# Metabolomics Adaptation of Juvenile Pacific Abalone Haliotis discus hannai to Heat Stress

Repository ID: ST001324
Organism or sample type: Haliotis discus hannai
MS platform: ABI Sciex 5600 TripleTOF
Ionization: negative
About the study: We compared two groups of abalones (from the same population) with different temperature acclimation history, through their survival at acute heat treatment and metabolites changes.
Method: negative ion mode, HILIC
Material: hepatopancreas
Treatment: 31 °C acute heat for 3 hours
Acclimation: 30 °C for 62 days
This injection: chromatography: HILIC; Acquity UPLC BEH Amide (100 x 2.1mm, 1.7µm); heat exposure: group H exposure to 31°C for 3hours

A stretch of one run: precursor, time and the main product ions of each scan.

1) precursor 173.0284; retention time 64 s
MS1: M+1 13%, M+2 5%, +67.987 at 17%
41.9987 (100), 46.9980 (7), 99.9257 (4), 112.9984 (15), 136.9360 (11)

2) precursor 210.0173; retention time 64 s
41.9987 (34), 43.0185 (4), 46.9941 (4), 59.0158 (4), 61.9888 (31), 63.9626 (4), 64.9657 (4), 74.9929 (4), 78.9165 (4), 79.9586 (100), 80.9645 (55), 81.9500 (8), 84.0058 (4), 90.0112 (4), 93.9723 (4), 94.9804 (8), 95.9773 (4), 96.9573 (8), 99.0118 (4), 102.0155 (4), 106.9785 (45), 108.9966 (8), 113.0014 (4), 122.9700 (4), 124.9728 (4), 130.0217 (4), 136.9343 (4), 149.9824 (50)

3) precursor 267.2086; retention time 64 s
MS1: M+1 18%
79.9573 (23), 80.9645 (3), 94.9804 (27), 96.9573 (7), 106.9814 (3), 122.9747 (100), 124.0100 (3), 129.0540 (14), 167.1445 (3), 194.0154 (3), 255.2451 (3)

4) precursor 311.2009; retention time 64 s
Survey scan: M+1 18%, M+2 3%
223.2052 (3), 249.1859 (8), 267.1959 (100), 275.1634 (8), 293.1723 (27)

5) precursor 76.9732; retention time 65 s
59.7881 (5), 59.9675 (100), 60.6058 (5), 61.2376 (5), 76.9724 (49)

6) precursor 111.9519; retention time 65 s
79.9573 (100)

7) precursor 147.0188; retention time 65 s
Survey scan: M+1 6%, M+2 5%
46.9970 (100)

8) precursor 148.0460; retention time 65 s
46.9961 (100), 47.9985 (27), 92.0492 (3), 102.0312 (3), 131.0396 (7)

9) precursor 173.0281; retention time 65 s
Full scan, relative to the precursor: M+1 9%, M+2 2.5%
41.9988 (100), 97.0043 (6), 112.9970 (20)

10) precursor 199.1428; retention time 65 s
41.0065 (10), 41.9988 (12), 44.9994 (10), 59.0093 (12), 67.0183 (23), 68.0124 (10), 69.0315 (100), 79.9548 (23), 80.9670 (12), 81.9526 (10), 83.0836 (12), 84.0058 (10), 85.0252 (10), 91.0340 (12), 92.0101 (10), 93.0347 (12), 94.0486 (10), 94.9831 (12), 95.9498 (10), 96.9600 (23), 99.9847 (10), 109.0700 (12), 111.0841 (12), 113.0014 (47), 122.9716 (12), 124.9634 (12), 135.0399 (23), 138.9629 (12)

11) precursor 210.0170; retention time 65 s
41.9988 (32), 61.9888 (15), 79.9561 (100), 80.9670 (29), 86.0272 (3), 93.9737 (3), 94.9776 (3), 96.9600 (3), 106.9814 (16), 108.9908 (7), 149.9858 (26)

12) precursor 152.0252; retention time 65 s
41.9988 (22), 44.0029 (10), 44.9985 (10), 45.9957 (11), 59.0169 (11), 61.9711 (11), 62.9852 (11), 63.9525 (10), 66.0108 (22), 77.0427 (10), 78.9215 (22), 79.9573 (89), 80.9670 (22), 81.9513 (100), 82.9594 (22), 87.0495 (10), 93.0266 (10), 94.9831 (10), 95.9511 (45), 96.9628 (10), 105.0368 (10), 106.9814 (10), 108.0466 (10), 109.0319 (10), 110.0202 (10), 121.0159 (11), 122.0445 (10)

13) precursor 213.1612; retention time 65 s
40.0182 (5), 41.0065 (4), 41.9978 (9), 45.9928 (4), 59.0126 (4), 69.0361 (5), 71.0508 (5), 73.0295 (5), 79.9573 (14), 80.9683 (9), 82.0658 (5), 82.9530 (5), 96.9628 (100), 100.0760 (5), 100.9976 (5), 120.0100 (5), 124.0069 (5), 125.0089 (9), 129.0573 (19), 136.9903 (5), 138.9761 (5), 141.0013 (5), 142.1198 (5), 151.0358 (9), 167.1373 (5), 169.1217 (5), 182.9938 (5), 195.0150 (9)

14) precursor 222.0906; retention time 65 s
59.0147 (13), 79.9561 (100), 80.9645 (28), 106.9799 (17), 114.0916 (5), 124.0038 (25), 125.0074 (10), 136.0101 (5), 151.0185 (5), 156.1051 (5), 195.0229 (5)

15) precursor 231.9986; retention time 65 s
41.9978 (15), 46.9941 (15), 59.0309 (8), 59.9773 (8), 61.9866 (74), 78.9202 (8), 79.0289 (8), 79.9548 (54), 80.9645 (100), 81.9564 (8), 91.0273 (8), 96.0558 (15), 96.9573 (8), 99.0049 (31), 100.0128 (8), 106.0633 (15), 106.9858 (8), 109.9391 (8), 115.0392 (8), 119.9746 (58), 124.0085 (23), 128.0518 (8), 150.0220 (15), 152.0374 (8), 158.9855 (8), 160.0149 (15), 168.0816 (8), 222.0730 (15)

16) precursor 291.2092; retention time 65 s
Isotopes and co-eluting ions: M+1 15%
46.9961 (10), 59.0115 (10), 61.9899 (10), 67.0539 (5), 71.9897 (5), 78.9202 (5), 79.9548 (10), 80.9696 (5), 96.9600 (10), 98.0243 (5), 99.0091 (59), 101.0611 (5), 110.0261 (5), 112.9626 (5), 116.9265 (5), 119.9731 (5), 122.9716 (20), 124.0132 (5), 125.0671 (5), 129.0541 (100), 147.0096 (5), 150.0202 (5), 153.0893 (5), 161.1368 (5), 163.0386 (5), 169.0650 (10), 211.0920 (10), 232.0676 (10)

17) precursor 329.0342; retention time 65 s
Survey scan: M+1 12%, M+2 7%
92.0236 (4), 96.9614 (31), 99.0063 (4), 113.0253 (3), 135.0302 (100), 192.9736 (3), 249.0618 (5)

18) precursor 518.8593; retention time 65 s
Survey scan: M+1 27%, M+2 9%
79.9586 (9), 99.0091 (7), 121.9716 (4), 122.9762 (4), 124.0085 (100), 147.0096 (4), 194.0096 (4), 289.1821 (4), 457.2960 (4)

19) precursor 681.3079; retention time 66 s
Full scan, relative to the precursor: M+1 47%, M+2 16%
46.9970 (4), 99.0091 (81), 122.9731 (4), 124.0069 (7), 124.9681 (4), 147.0096 (100), 533.2627 (4)

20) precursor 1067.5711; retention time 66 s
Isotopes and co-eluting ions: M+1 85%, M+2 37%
533.2497 (100)

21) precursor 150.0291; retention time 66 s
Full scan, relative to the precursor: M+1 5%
41.9979 (28), 48.9928 (5), 79.9587 (100), 80.9646 (29)

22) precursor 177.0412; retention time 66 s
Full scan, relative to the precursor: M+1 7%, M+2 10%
79.9574 (100), 80.9659 (69), 106.9786 (9), 150.0238 (38)

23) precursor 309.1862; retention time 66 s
46.9961 (11), 99.0064 (100), 122.9779 (7), 147.0114 (11), 197.1227 (4)

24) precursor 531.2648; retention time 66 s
78.9178 (8), 472.2166 (54), 487.2460 (100)

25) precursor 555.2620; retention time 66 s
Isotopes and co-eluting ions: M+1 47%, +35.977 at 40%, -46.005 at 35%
61.9922 (10), 119.9732 (10), 122.9733 (10), 124.0055 (10), 129.0574 (10), 147.0131 (20), 150.0238 (10), 173.0184 (20), 183.0491 (20), 194.0039 (20), 240.9870 (10), 242.0462 (10), 244.0486 (10), 287.0999 (10), 333.1691 (10), 360.1052 (10), 426.1763 (10), 460.2281 (41), 470.1697 (10), 472.2166 (85), 483.2217 (20), 487.2367 (100), 495.2070 (10), 495.3415 (10), 496.2333 (10), 511.2336 (41), 515.1876 (20), 531.3697 (20)

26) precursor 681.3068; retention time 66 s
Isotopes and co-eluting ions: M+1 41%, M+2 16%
99.0106 (45), 122.9764 (9), 147.0131 (100), 173.0240 (6), 533.2599 (4), 555.2309 (14)

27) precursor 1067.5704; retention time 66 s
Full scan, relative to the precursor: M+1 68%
533.2535 (100)

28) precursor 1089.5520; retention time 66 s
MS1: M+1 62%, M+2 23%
533.2502 (100), 555.2375 (49), 1067.5149 (41)

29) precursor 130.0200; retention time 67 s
41.9997 (100), 58.0301 (43), 59.0148 (43), 61.9922 (50), 73.0332 (43), 78.9628 (43)

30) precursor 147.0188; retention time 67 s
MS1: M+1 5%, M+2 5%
46.9971 (100)

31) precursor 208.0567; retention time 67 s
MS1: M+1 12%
41.9988 (83), 45.9948 (8), 59.0105 (4), 60.0165 (8), 61.9878 (4), 66.0372 (8), 79.9562 (100), 80.9684 (4), 81.9539 (4), 82.9633 (8), 92.9616 (4), 94.9818 (36), 96.0490 (8), 106.9859 (4), 108.0102 (4), 112.0505 (28), 118.0248 (4), 120.0024 (4), 122.9764 (63), 124.0086 (8), 132.0471 (4), 136.0086 (4), 138.0055 (4), 144.0447 (4), 148.0475 (8), 149.9980 (4), 152.0202 (8), 164.0596 (8)

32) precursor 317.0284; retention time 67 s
46.9971 (10), 59.0126 (14), 61.9889 (5), 71.0473 (10), 79.9612 (5), 80.9671 (5), 83.0516 (5), 91.0543 (10), 94.9832 (5), 96.9781 (5), 99.0092 (100), 111.9330 (5), 116.9798 (19), 119.9824 (10), 121.0701 (10), 122.9748 (10), 124.0024 (14), 127.0727 (14), 136.0069 (5), 137.0644 (5), 147.0131 (51), 155.0710 (14), 161.1316 (19), 168.9957 (14), 201.1623 (10), 216.9928 (10), 255.2275 (10), 259.0946 (10)

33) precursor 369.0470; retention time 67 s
41.9979 (17), 59.0116 (6), 75.0027 (6), 79.9587 (11), 80.9671 (11), 85.0667 (6), 95.9457 (6), 97.0017 (11), 97.9882 (11), 99.0050 (17), 106.9757 (6), 109.0687 (6), 113.0045 (28), 114.0092 (6), 122.9717 (17), 123.9992 (6), 125.0719 (6), 126.0261 (6), 134.9862 (6), 137.0299 (6), 140.9897 (11), 149.1044 (6), 151.0049 (6), 161.0067 (6), 162.9993 (6), 173.0203 (100), 205.0154 (11), 283.0189 (11)

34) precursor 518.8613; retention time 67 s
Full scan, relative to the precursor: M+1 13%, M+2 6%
79.9562 (8), 124.0055 (100), 147.0131 (5), 163.0352 (5), 242.0418 (5)

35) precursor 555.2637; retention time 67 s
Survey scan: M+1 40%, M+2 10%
99.0050 (20), 119.9793 (20), 122.9717 (80), 124.0071 (40), 129.0542 (20), 147.0097 (40), 173.0258 (40), 194.0078 (40), 195.0211 (20), 197.0714 (20), 290.8313 (20), 360.1399 (20), 380.1342 (20), 426.2140 (20), 460.2191 (100), 461.2386 (40), 468.1577 (20), 469.2317 (20), 482.1936 (20), 483.2094 (60), 489.2613 (20), 495.2164 (20), 496.2333 (40), 511.2367 (80), 513.1991 (20), 515.2003 (40), 519.0928 (20), 537.2297 (40)

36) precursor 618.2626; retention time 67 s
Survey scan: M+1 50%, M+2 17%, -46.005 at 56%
61.9866 (60), 80.9646 (4), 112.9523 (5), 122.9764 (14), 146.9603 (4), 153.0529 (4), 157.0090 (4), 177.0416 (4), 194.0176 (5), 298.0509 (5), 460.2372 (9), 461.2266 (5), 489.2675 (14), 494.0319 (5), 495.2101 (5), 511.2431 (5), 514.1960 (4), 516.2056 (4), 520.3518 (4), 533.2502 (35), 555.2375 (100), 555.3468 (5), 556.2314 (14), 572.2002 (5), 582.1802 (5), 582.3666 (5), 600.2314 (9), 601.2130 (5)

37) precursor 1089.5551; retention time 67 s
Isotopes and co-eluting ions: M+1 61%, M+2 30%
489.2831 (3), 533.2665 (7), 553.5203 (3), 555.2309 (100), 556.1651 (3), 558.4409 (3), 618.2157 (10)

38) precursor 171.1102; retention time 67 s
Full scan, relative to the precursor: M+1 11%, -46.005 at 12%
41.0020 (33), 41.9996 (33), 44.9985 (29), 46.9960 (33), 54.9191 (29), 57.0365 (33), 62.9897 (29), 66.0005 (33), 69.0338 (29), 71.0496 (33), 72.0015 (29), 78.9140 (29), 79.9560 (67), 84.0084 (29), 85.0290 (29), 89.0206 (67), 93.0333 (29), 96.0420 (29), 96.9572 (67), 98.9503 (29), 109.0700 (67), 111.0825 (100), 125.0984 (33), 141.0396 (33), 143.0645 (67), 152.9884 (33), 153.0909 (67), 171.1139 (33)

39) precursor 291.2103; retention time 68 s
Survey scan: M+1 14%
46.9989 (9), 59.0158 (17), 61.9910 (17), 79.9585 (17), 81.9525 (9), 83.0515 (9), 85.0290 (9), 91.0528 (9), 96.9628 (9), 99.0118 (75), 110.0231 (9), 112.9984 (9), 121.0065 (9), 122.9668 (9), 125.0529 (9), 127.0313 (9), 129.0572 (100), 135.0252 (9), 137.0346 (9), 150.0167 (26), 161.1367 (9), 163.0098 (9), 169.0685 (17), 173.0144 (9), 179.0496 (9), 195.1346 (9), 205.1056 (9), 217.1394 (17)

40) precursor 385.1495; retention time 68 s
59.0136 (23), 79.9573 (38), 80.9645 (23), 83.0502 (9), 84.0071 (18), 96.9600 (44), 99.0048 (9), 111.0499 (9), 119.9745 (14), 122.9715 (9), 124.0116 (9), 129.1019 (9), 139.0837 (9), 155.1093 (9), 169.0941 (47), 173.0163 (9), 183.1096 (14), 200.1368 (100), 225.0038 (14), 243.1753 (9), 249.1548 (9), 255.1552 (9), 268.2029 (9), 287.1613 (44), 297.1413 (18), 305.1792 (9), 309.2261 (14), 314.1982 (9)

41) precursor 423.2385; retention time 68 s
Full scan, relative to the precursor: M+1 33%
59.0147 (17), 61.9888 (8), 79.9560 (17), 94.9831 (8), 99.0034 (17), 119.9761 (8), 122.9699 (17), 124.0053 (17), 127.0725 (8), 147.0146 (8), 153.0927 (8), 163.0690 (8), 167.0028 (17), 169.0978 (17), 172.1025 (8), 183.1039 (8), 185.0047 (8), 200.1368 (59), 201.1101 (8), 207.0140 (8), 238.0483 (8), 255.2293 (100), 257.0691 (8), 268.1960 (8), 277.0150 (8), 287.1804 (8), 379.1588 (25), 385.2414 (42)

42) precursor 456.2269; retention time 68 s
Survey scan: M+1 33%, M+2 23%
70.9856 (13), 79.9611 (15), 94.9831 (15), 99.0048 (29), 119.9745 (15), 122.9777 (100), 124.0100 (29), 129.0540 (15), 147.0214 (15), 148.0148 (15), 150.0202 (29), 183.0374 (13), 255.2271 (15), 290.1027 (13), 293.0639 (15), 294.2126 (13), 298.1159 (13), 301.0664 (15), 302.1060 (13), 305.0393 (13), 305.1400 (13), 328.0988 (13), 332.0587 (15), 335.0797 (13), 343.2396 (13), 385.2332 (15), 412.1272 (15), 423.1667 (15)

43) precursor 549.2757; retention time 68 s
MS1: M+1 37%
59.0136 (4), 91.0554 (8), 96.9683 (4), 99.0090 (4), 106.0603 (4), 119.9776 (4), 122.9824 (13), 147.0146 (4), 163.0349 (8), 194.0036 (8), 195.0169 (8), 240.9910 (4), 274.1920 (4), 344.1358 (4), 357.1984 (8), 358.1924 (8), 372.2050 (4), 379.0576 (4), 446.2412 (4), 456.2025 (17), 457.2055 (4), 472.2250 (21), 476.2064 (13), 487.2452 (100), 490.2370 (8), 505.2450 (34), 507.2401 (8), 531.2393 (87)

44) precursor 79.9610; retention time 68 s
63.9615 (16), 79.9573 (100)

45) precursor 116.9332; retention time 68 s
99.9242 (100), 116.9294 (4)

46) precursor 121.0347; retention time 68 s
59.0136 (31), 79.9560 (100), 80.9556 (28), 92.0262 (18), 99.9270 (4), 108.0202 (4)

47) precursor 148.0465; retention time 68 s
46.9970 (100), 47.9984 (37), 92.0518 (14), 100.0085 (4), 102.0339 (11), 131.0412 (5)

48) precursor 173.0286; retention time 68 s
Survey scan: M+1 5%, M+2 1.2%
41.9987 (100), 112.9984 (14)

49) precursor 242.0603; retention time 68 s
79.9560 (41), 80.9632 (9), 106.9799 (7), 124.0069 (100)

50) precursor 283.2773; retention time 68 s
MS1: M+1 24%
41.9978 (7), 59.0126 (7), 61.9899 (3), 71.0188 (3), 79.9560 (100), 81.0340 (7), 83.0489 (3), 85.0316 (7), 94.9790 (3), 96.9655 (3), 99.0090 (7), 101.0314 (3), 106.9799 (3), 110.0186 (3), 121.0281 (3), 122.9715 (7), 124.0053 (25), 136.0067 (10), 148.0233 (3), 150.0270 (3), 151.0271 (3), 159.0510 (7), 175.0556 (7), 179.0252 (3), 183.0127 (7), 194.0173 (7), 242.0480 (10), 265.2514 (7)

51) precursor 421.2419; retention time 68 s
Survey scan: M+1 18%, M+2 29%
80.9683 (23), 96.9586 (23), 122.9715 (23), 163.0098 (23), 169.0960 (46), 200.1408 (96), 205.0191 (23), 207.0018 (23), 207.1495 (12), 217.0028 (12), 219.0238 (23), 221.0291 (12), 230.0189 (12), 231.0239 (12), 241.0128 (12), 242.0327 (12), 243.0438 (12), 246.0788 (12), 247.0254 (23), 249.0283 (12), 253.2284 (35), 255.1418 (12), 257.0038 (12), 259.0286 (12), 283.2620 (35), 309.2285 (23), 385.2442 (100), 394.1854 (23)
